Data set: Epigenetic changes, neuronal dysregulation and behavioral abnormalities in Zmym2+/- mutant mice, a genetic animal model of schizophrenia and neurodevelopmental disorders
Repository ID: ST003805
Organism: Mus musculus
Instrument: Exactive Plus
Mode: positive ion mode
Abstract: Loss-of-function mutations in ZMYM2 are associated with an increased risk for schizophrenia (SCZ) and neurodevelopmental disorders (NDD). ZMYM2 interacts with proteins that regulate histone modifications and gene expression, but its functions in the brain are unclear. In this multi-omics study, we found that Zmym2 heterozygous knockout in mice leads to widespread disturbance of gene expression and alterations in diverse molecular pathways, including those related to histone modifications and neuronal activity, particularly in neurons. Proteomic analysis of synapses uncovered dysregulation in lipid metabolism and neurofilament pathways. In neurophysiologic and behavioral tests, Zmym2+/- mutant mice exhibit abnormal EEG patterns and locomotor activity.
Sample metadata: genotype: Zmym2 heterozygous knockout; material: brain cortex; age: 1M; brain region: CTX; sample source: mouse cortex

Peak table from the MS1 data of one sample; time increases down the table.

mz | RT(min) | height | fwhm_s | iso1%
255.232 | 9.29 | 1.3e5 | 5 | -
540.462 | 9.29 | 1.2e5 | 2 | -
814.507 | 9.29 | 5.5e5 | 4 | 52
636.556 | 9.29 | 3.9e5 | 4 | 57
341.305 | 9.29 | 3.8e5 | 4 | -
635.539 | 9.29 | 3.6e5 | 3 | -
592.499 | 9.29 | 3.1e5 | 3 | -
822.656 | 9.29 | 2.7e5 | 2 | -
579.534 | 9.29 | 2.4e5 | 3 | -
508.282 | 9.29 | 1.6e5 | 3 | -
601.559 | 9.29 | 1.6e5 | 2 | -
531.408 | 9.29 | 1.5e5 | 4 | -
567.573 | 9.29 | 1.5e5 | 3 | -
538.538 | 9.29 | 1.4e5 | 3 | -
742.620 | 9.29 | 1.2e5 | 2 | -
381.298 | 9.29 | 1.2e5 | 2 | -
514.483 | 9.29 | 1.1e5 | 2 | -
778.628 | 9.30 | 3.3e5 | 1 | -
795.532 | 9.30 | 3.7e5 | 3 | 102
581.550 | 9.30 | 2.2e5 | 3 | -
344.227 | 9.30 | 1.1e5 | 2 | -
591.495 | 9.31 | 5.6e5 | 4 | -
447.346 | 9.31 | 1.8e5 | 5 | -
542.441 | 9.31 | 1.5e5 | 3 | -
439.378 | 9.31 | 1.2e5 | 3 | -
314.277 | 9.31 | 2.2e5 | 2 | -
569.513 | 9.31 | 1.5e5 | 2 | -
512.431 | 9.31 | 1.3e5 | 2 | -
425.362 | 9.31 | 1.2e5 | 2 | -
655.335 | 9.31 | 1.1e5 | 2 | -
820.583 | 9.32 | 5.0e5 | 3 | -
734.605 | 9.32 | 4.8e5 | 3 | 49
600.555 | 9.32 | 3.7e5 | 4 | -
288.298 | 9.32 | 1.4e5 | 3 | -
357.299 | 9.32 | 1.2e5 | 2 | -
822.533 | 9.32 | 1.2e5 | 2 | -
824.615 | 9.32 | 5.9e5 | 3 | 61
359.315 | 9.32 | 2.2e5 | 2 | -
820.523 | 9.33 | 6.9e5 | 4 | -
529.461 | 9.33 | 2.7e5 | 3 | -
